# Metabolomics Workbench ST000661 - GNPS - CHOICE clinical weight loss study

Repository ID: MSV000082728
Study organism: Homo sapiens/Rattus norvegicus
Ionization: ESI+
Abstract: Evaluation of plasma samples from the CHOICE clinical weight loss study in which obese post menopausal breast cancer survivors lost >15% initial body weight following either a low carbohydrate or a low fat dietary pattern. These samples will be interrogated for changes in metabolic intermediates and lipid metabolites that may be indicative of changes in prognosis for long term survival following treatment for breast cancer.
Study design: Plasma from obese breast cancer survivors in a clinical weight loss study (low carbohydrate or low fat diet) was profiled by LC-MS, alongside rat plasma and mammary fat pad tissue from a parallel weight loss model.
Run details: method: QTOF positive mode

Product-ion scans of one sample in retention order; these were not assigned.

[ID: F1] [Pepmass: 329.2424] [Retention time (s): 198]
329.243;100, 232.982;7, 312.300;7, 293.006;7, 57.073;6,
98.985;3, 252.994;2, 62.061;2, 59.066;2, 62.068;2,
72.102;1, 62.077;1
//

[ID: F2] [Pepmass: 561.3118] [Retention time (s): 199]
217.018;100, 561.314;28, 501.279;11, 367.286;6, 501.357;2,
503.300;1, 399.167;1, 232.978;1
//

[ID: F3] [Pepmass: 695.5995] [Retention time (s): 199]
351.309;100, 580.540;34, 695.605;18, 411.035;9, 660.415;6,
580.570;6, 368.282;6, 350.300;6, 635.456;6, 501.356;5,
411.054;4, 308.927;3, 59.065;3, 619.461;3, 660.447;3,
654.316;3, 350.313;2, 635.575;2
//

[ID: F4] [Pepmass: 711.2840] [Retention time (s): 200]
427.012;100, 711.283;85, 324.906;13, 445.021;9, 232.983;5,
146.874;4, 367.285;3, 580.535;2, 366.955;2, 342.918;1,
517.290;1, 425.666;1, 693.279;1
//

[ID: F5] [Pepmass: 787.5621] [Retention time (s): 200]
787.554;100, 443.269;66, 727.538;24, 309.211;13, 653.506;7,
635.497;6, 383.250;5, 401.259;4, 705.465;2, 769.536;2,
327.224;2, 441.878;1, 769.484;1, 643.371;1, 667.521;1
//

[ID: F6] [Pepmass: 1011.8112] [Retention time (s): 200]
1011.813;100, 667.518;92, 727.542;11, 309.211;5, 653.505;4,
635.492;2, 383.250;2, 401.260;2, 665.410;1
//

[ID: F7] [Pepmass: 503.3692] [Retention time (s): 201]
503.369;100, 443.270;22, 323.226;22, 309.210;19, 383.247;10,
327.228;3, 341.242;3, 383.283;2, 443.169;1, 443.354;1
//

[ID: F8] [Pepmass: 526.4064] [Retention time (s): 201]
491.369;100, 526.406;78, 337.271;58, 229.145;57, 466.238;23,
491.408;12, 425.235;11, 466.216;8, 406.229;8, 184.074;7,
155.117;7, 324.224;5, 309.206;5, 109.103;3, 405.229;3
//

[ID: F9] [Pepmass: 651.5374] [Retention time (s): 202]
651.545;100, 399.306;14, 616.420;11, 307.244;9, 533.372;8,
217.014;7, 366.274;7, 324.230;6, 633.453;6, 577.413;5,
557.164;5, 479.342;5, 195.037;5, 367.302;4, 59.064;4,
195.051;3, 184.072;3, 323.230;2
//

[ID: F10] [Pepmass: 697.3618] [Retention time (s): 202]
697.364;100, 655.317;99, 637.309;48, 599.253;44, 543.190;24,
503.369;10, 581.237;10, 581.266;9, 313.120;7, 369.178;5,
525.176;5, 637.362;4, 369.186;4, 503.202;4, 217.020;4,
469.115;4, 181.025;3, 393.092;3
//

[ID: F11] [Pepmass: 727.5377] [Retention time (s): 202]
667.522;100, 727.527;28, 705.470;14, 443.266;12, 443.009;11,
309.214;10, 607.516;8, 323.223;7, 607.484;7, 365.242;6,
533.370;6, 709.476;6, 578.435;5, 668.515;5, 441.996;5,
667.470;4, 667.343;3, 341.234;3
//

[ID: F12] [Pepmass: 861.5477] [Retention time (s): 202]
577.278;100, 503.230;73, 843.591;64, 843.551;54, 843.511;48,
826.573;47, 534.350;46, 801.442;35, 826.538;30, 825.563;24,
660.444;21, 633.389;21, 294.214;18, 184.074;17, 577.330;15,
843.490;12, 801.508;12, 773.467;11
//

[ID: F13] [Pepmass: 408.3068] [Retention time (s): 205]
250.179;100, 408.307;100, 221.175;93, 307.250;62, 195.037;43,
362.304;32, 214.154;29, 266.172;27, 206.150;22, 326.232;20,
349.243;20, 390.330;18, 294.164;17, 220.169;17, 81.021;17,
367.212;16, 325.259;15, 248.162;13
//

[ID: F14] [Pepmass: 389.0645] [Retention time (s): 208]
195.036;100, 116.969;33, 371.056;15, 389.065;5, 134.979;5,
152.989;2, 329.007;2
//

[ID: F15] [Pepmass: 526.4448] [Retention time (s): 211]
526.447;100, 491.364;42, 445.384;38, 463.382;34, 337.274;10,
508.246;10, 509.381;7, 202.052;6, 341.303;6, 229.152;5,
229.169;5, 491.341;5, 155.111;4, 137.129;4, 229.142;3,
97.103;3, 165.088;3, 95.087;2
//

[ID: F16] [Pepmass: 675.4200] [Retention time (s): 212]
195.036;100, 675.422;25, 116.968;5, 534.415;5, 615.187;5,
659.362;3, 134.979;2, 617.174;2, 615.232;2
//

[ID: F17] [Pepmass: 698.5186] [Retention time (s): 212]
698.523;100, 504.377;51, 217.018;32, 529.392;18, 629.482;15,
503.371;11, 613.484;10, 335.262;8, 218.021;8, 638.334;8,
638.303;7, 229.145;7, 611.465;5, 489.363;5, 261.222;5,
269.174;5, 582.253;4, 475.309;4
//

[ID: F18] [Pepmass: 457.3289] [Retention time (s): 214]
457.327;100, 421.316;34, 177.162;24, 323.222;24, 163.150;18,
314.986;14, 285.177;13, 439.306;11, 191.178;11, 337.243;11,
217.017;9, 135.121;8, 361.238;7, 116.967;6, 229.123;6,
177.100;5, 193.085;5, 265.147;3
//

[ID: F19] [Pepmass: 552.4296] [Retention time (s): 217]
337.273;100, 535.387;99, 517.383;65, 184.076;27, 517.409;23,
255.159;20, 184.069;6
//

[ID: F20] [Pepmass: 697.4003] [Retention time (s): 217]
503.367;100, 637.303;56, 217.017;52, 655.319;33, 599.250;26,
543.191;13, 581.239;9, 525.185;3, 195.035;3, 189.090;3,
369.178;2, 485.357;1
//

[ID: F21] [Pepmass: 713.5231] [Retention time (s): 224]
653.282;100, 713.530;24, 597.210;21, 541.153;11, 519.357;7,
597.239;6, 329.093;4, 541.182;4, 494.397;3, 653.335;2,
59.062;2, 593.189;2, 485.103;1
//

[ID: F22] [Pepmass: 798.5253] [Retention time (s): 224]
798.529;100, 435.278;18, 780.530;12, 657.504;6, 780.473;5,
499.295;4, 621.483;3, 184.071;3, 279.271;3, 762.528;2,
736.542;2, 657.531;2, 157.109;2, 613.468;2, 135.120;2,
780.566;2, 391.243;2, 613.487;1
//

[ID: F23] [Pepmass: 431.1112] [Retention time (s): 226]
237.084;100, 195.036;62, 116.968;23, 431.110;8, 134.979;5,
152.989;2, 118.160;1
//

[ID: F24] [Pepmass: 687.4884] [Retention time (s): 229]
687.480;100, 575.176;10, 631.230;8, 669.488;6, 599.412;3,
669.448;2, 387.145;2, 669.513;2, 546.428;2, 198.993;1,
331.083;1, 670.352;1, 627.393;1, 565.234;1, 631.266;1,
569.389;1, 518.363;1, 357.067;1
//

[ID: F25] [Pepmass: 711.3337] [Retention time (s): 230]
711.336;100, 517.348;48, 59.066;15, 651.354;6, 517.390;6,
427.020;4, 520.367;3, 324.905;3, 693.417;2, 521.362;2,
693.174;1
//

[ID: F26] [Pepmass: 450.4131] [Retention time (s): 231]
347.320;100, 151.096;21, 450.412;18, 433.388;15, 256.190;11,
133.091;8, 89.062;7, 432.361;6, 432.391;6, 85.112;4,
432.322;3, 325.211;3, 256.165;2
//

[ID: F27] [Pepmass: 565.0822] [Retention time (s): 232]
371.054;100, 195.035;26, 329.007;14, 565.083;7, 310.996;6,
268.948;3, 116.969;3, 353.044;3, 295.003;1, 369.891;1
//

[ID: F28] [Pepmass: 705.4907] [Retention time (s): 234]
705.492;100, 688.301;20, 617.403;10, 599.396;5, 575.390;5,
575.356;4, 195.035;4, 687.484;3, 423.233;3, 449.247;3,
437.253;2, 557.341;2, 645.396;2, 337.269;2, 571.366;2,
549.337;2, 520.400;1, 504.394;1
//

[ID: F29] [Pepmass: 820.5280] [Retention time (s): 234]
820.529;100, 802.531;16, 617.513;11, 495.398;5, 679.501;4,
635.519;4, 702.434;3, 760.505;3, 767.530;3, 626.167;2,
184.070;2, 785.539;2, 777.577;2, 635.543;2, 67.055;1,
762.513;1, 680.410;1, 643.464;1
//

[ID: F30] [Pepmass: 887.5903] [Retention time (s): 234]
887.594;100, 799.465;8, 869.516;4, 852.551;3, 869.577;3,
853.596;3, 841.584;3, 854.588;2, 684.524;2, 575.345;2,
195.034;1, 693.197;1, 665.498;1, 293.216;1, 179.138;1,
852.572;1
//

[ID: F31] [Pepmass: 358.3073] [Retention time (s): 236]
358.306;100, 256.963;40, 341.092;23, 98.976;6, 256.987;3
//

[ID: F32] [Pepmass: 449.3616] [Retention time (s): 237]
389.340;100, 59.066;35, 392.227;33, 116.969;30, 135.122;26,
195.039;24, 431.357;23, 313.182;20, 393.082;11
//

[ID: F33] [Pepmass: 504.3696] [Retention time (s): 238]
504.374;100, 238.069;45, 469.298;8
//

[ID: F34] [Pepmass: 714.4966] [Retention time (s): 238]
714.504;100, 549.429;10, 423.272;6, 59.066;2, 520.391;2
//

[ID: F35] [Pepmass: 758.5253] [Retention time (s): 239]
740.513;100, 184.073;39, 756.127;10, 599.465;9, 586.403;9,
281.056;6, 476.272;6, 483.368;4, 590.545;2, 506.395;2
//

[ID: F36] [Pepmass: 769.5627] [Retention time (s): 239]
751.495;100, 652.928;93, 585.508;88, 734.517;74, 734.544;74,
195.036;51, 272.201;45, 227.139;41, 184.073;37, 59.064;35,
293.206;31
//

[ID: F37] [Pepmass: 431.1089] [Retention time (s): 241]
237.083;100, 195.036;65, 116.968;22, 431.113;7, 134.977;3,
152.988;3, 329.905;1
//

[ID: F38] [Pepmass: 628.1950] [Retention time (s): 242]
371.101;100, 355.069;77, 628.194;55, 445.117;26, 223.064;26,
267.000;22, 341.018;22, 281.053;21, 429.094;18, 359.034;9,
611.176;9, 593.165;7, 207.030;6, 297.086;5, 324.987;4,
73.049;3, 221.082;3, 389.128;3
//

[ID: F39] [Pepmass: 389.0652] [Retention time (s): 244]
195.036;100, 116.968;33, 371.054;17, 134.979;4, 389.064;4,
152.989;3, 329.009;2
//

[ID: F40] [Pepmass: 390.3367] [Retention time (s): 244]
195.036;100, 196.038;99, 116.969;46, 372.060;40, 117.971;19,
390.338;16, 373.310;12, 134.979;6, 137.134;5, 152.991;4,
88.939;3, 135.982;3, 123.115;3, 287.236;3, 121.103;3,
114.951;3, 175.146;2, 149.133;2
//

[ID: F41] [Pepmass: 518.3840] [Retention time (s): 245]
252.090;100, 516.722;8
//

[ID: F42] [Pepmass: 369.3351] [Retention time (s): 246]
85.064;100, 138.016;57, 85.076;44, 147.119;44, 57.077;27,
149.027;15, 133.100;14
//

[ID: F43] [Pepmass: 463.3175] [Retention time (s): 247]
463.321;100, 156.067;44, 445.388;33, 139.038;22, 446.368;17,
157.070;14, 166.092;12, 195.036;9, 179.092;6, 163.083;6,
140.041;6, 165.088;4, 428.383;3
//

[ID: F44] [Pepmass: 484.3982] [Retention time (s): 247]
424.280;100, 218.075;45, 467.158;39, 85.030;34, 425.351;25,
484.405;20
//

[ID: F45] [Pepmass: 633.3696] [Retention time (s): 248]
633.367;100, 195.038;92, 555.153;58, 571.169;56, 498.168;34,
116.967;28, 571.199;15
//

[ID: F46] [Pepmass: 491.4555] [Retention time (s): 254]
154.123;100, 171.150;62, 59.064;38, 450.339;29, 473.403;21,
59.071;19, 473.365;17, 450.300;15, 195.036;13, 327.140;13,
109.101;8, 95.085;7, 116.980;4, 81.071;4
//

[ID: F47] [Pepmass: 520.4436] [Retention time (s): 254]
502.368;100, 59.065;82, 460.369;68, 460.337;47, 442.335;44,
195.032;44, 253.070;43, 200.164;36, 182.161;35, 502.342;25,
235.062;24, 60.083;23, 254.074;13, 518.727;12, 165.057;10,
282.277;7, 190.078;7, 178.085;7
//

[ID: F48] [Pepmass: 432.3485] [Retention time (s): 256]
432.346;100, 238.089;47, 196.038;21, 415.254;20, 195.035;19,
237.084;17, 166.053;7, 116.970;7, 390.961;3, 134.982;2,
89.063;1, 133.100;1
//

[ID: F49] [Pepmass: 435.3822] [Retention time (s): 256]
417.394;100, 125.096;76, 116.970;63, 123.084;58, 305.211;53,
417.317;46, 417.366;45, 417.411;31, 375.251;29, 352.171;21,
127.039;17, 125.058;17, 417.333;15, 195.031;11, 189.123;10,
147.116;9
//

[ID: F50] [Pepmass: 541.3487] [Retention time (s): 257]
541.347;100, 275.053;42, 347.170;3
//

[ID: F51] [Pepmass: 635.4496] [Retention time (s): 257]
195.036;100, 635.442;30, 116.969;8, 479.363;4, 617.394;3,
575.304;2, 134.977;2, 195.098;2, 547.354;1, 547.384;1,
505.362;1, 353.208;1
//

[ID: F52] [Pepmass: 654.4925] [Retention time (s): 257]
637.308;100, 654.498;59, 581.245;37, 465.360;26, 383.248;15,
525.169;11, 636.445;9, 534.312;8, 260.202;8, 383.268;7,
465.398;6, 439.348;6, 637.263;5, 581.225;4, 479.366;4,
393.089;4, 383.233;4, 155.126;2
//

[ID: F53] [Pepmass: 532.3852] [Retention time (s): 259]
532.383;100, 370.326;21, 353.317;16, 458.356;16, 141.166;10,
444.337;9, 449.163;7, 370.174;6, 133.084;5, 325.312;4,
129.052;4, 195.033;3, 125.096;2, 123.119;2, 338.187;2,
325.324;2, 143.070;1
//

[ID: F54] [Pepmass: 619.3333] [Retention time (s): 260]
619.336;100, 601.317;17, 195.037;14, 601.357;9, 407.311;8,
425.311;8, 335.222;5, 575.324;4, 369.243;4, 601.480;3,
424.996;2, 351.233;2, 285.192;1
//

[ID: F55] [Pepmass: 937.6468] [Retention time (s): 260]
919.666;100, 901.645;15, 884.578;11, 643.447;10, 884.622;9,
627.471;9, 59.067;6, 625.457;6, 277.213;6, 620.370;6,
558.366;6, 902.579;6, 743.512;5, 628.482;5, 624.042;5,
934.762;4, 919.557;4, 877.534;4
//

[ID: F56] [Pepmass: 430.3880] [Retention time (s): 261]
430.389;100, 297.279;24, 174.148;17, 412.374;5, 372.060;5,
119.094;2, 395.363;2, 165.090;2, 83.088;1, 297.302;1,
57.071;1, 98.101;1, 156.134;1, 114.090;1, 195.032;1,
81.069;1
//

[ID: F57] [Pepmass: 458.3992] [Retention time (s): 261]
423.362;100, 458.396;54, 441.374;46, 191.180;34, 135.117;22,
161.134;20, 121.100;19, 201.165;16, 229.196;16, 149.131;15,
189.163;14, 147.117;14, 109.101;13, 145.100;13, 175.147;13,
107.086;12, 163.151;12, 119.086;12
//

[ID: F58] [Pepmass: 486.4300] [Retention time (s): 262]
486.432;100, 181.070;6, 81.072;4
//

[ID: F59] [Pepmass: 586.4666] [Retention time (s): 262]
451.341;100, 535.444;57, 411.314;55, 335.259;55, 257.213;49,
545.287;19, 195.036;19, 517.416;14, 533.445;10, 482.255;10,
109.102;8, 261.221;8, 451.362;7, 351.250;6, 155.106;5,
568.384;5, 196.042;5, 411.361;4
//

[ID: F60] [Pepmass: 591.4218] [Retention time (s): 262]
591.424;100, 503.337;32, 573.416;11, 574.423;7, 451.281;6,
475.338;3, 573.438;3, 473.317;3, 195.034;3, 571.612;2,
531.357;2, 279.167;2, 251.129;2, 303.191;2, 279.190;2,
223.130;1, 474.330;1, 397.062;1
//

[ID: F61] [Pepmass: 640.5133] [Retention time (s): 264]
640.513;100, 605.471;38, 587.469;28, 446.357;24, 493.374;11,
505.392;9, 311.257;9, 622.413;8, 446.388;8, 351.257;8,
622.453;6, 195.036;6, 505.383;6, 227.130;4, 536.292;4,
367.225;3, 155.101;2, 451.345;2
//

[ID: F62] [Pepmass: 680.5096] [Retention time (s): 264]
680.508;100, 491.373;43, 383.245;31, 663.484;8, 662.491;5,
645.469;5, 263.248;4, 313.279;3, 486.360;3, 217.014;3,
486.368;3, 155.106;2, 337.272;2, 646.459;2, 662.436;1,
662.469;1, 574.387;1, 491.335;1
//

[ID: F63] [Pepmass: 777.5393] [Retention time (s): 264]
759.569;100, 618.518;67, 759.519;29, 717.525;20, 545.350;17,
741.562;16, 759.536;16, 377.270;13, 760.510;12, 184.075;12,
367.244;11, 611.448;11, 185.076;10, 195.035;8, 291.198;8,
629.506;7, 265.105;7, 261.227;7
//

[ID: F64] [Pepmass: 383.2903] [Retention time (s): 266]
383.291;100, 155.108;2, 159.122;1, 81.076;1, 69.046;1,
67.057;1, 83.091;1, 149.150;1
//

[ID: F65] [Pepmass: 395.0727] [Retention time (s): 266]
201.045;100, 395.075;57, 140.988;11, 98.940;8, 293.003;7,
232.985;6, 219.059;5, 200.043;3, 233.982;2, 202.831;2,
294.003;2, 201.065;1, 158.994;1
//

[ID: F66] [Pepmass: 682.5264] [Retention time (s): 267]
631.508;100, 613.477;89, 351.250;69, 337.268;45, 277.214;45,
383.244;43, 385.256;37, 493.368;36, 227.127;35, 492.371;30,
547.416;29, 665.491;28, 293.216;28, 647.467;28, 647.493;28,
629.478;27, 622.307;27, 384.255;21
//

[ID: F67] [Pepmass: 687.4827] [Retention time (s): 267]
687.485;100, 599.394;14, 669.462;5, 418.282;2, 669.518;1,
241.213;1, 59.063;1, 493.392;1
//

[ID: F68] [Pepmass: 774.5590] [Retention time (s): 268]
774.560;100, 756.553;29, 184.073;14, 772.086;2, 756.500;2,
185.076;1, 495.404;1, 633.523;1, 686.425;1, 615.504;1,
739.562;1, 714.362;1, 685.456;1, 626.491;1, 341.305;1
//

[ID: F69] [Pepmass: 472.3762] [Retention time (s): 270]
472.375;100, 376.295;63, 454.393;52, 412.034;29, 437.329;25,
455.382;23, 109.064;23, 454.408;15, 278.139;12, 195.077;10,
149.022;9, 339.327;7, 223.149;5
//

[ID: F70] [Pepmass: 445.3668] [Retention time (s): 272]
445.364;100, 427.351;30, 167.074;26, 177.093;9, 427.008;8,
151.075;7, 189.108;7, 165.089;7, 207.098;7, 341.022;6,
207.135;6, 399.362;5, 175.075;5, 163.080;5, 193.127;4,
227.143;3, 217.130;3, 191.104;3
//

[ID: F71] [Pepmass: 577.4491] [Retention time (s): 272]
577.445;100, 559.438;24, 293.208;19, 560.474;12, 517.391;5,
195.043;5, 489.350;2, 360.314;2, 559.397;1, 238.995;1
//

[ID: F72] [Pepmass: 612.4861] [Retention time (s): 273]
477.357;100, 577.450;97, 293.216;65, 367.244;62, 561.454;50,
283.227;40, 285.245;33, 594.247;25, 550.269;25, 543.435;24,
577.471;16, 357.075;15, 487.053;12, 285.259;4, 71.086;4,
261.222;4
//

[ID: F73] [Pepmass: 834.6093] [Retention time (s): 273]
799.581;100, 505.354;87, 184.073;53, 629.478;53, 627.461;50,
537.333;42, 783.575;40, 765.580;40, 277.216;38, 783.599;34,
816.595;33, 293.212;32, 611.469;32, 489.356;32, 817.592;31,
798.565;30, 497.241;24, 507.377;23
//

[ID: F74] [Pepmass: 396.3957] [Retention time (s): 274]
59.064;100, 396.395;23, 338.338;21, 149.023;21, 379.213;6,
149.041;4, 201.046;4, 379.242;3, 101.064;2, 101.059;1,
202.048;1, 71.088;1, 249.079;1
//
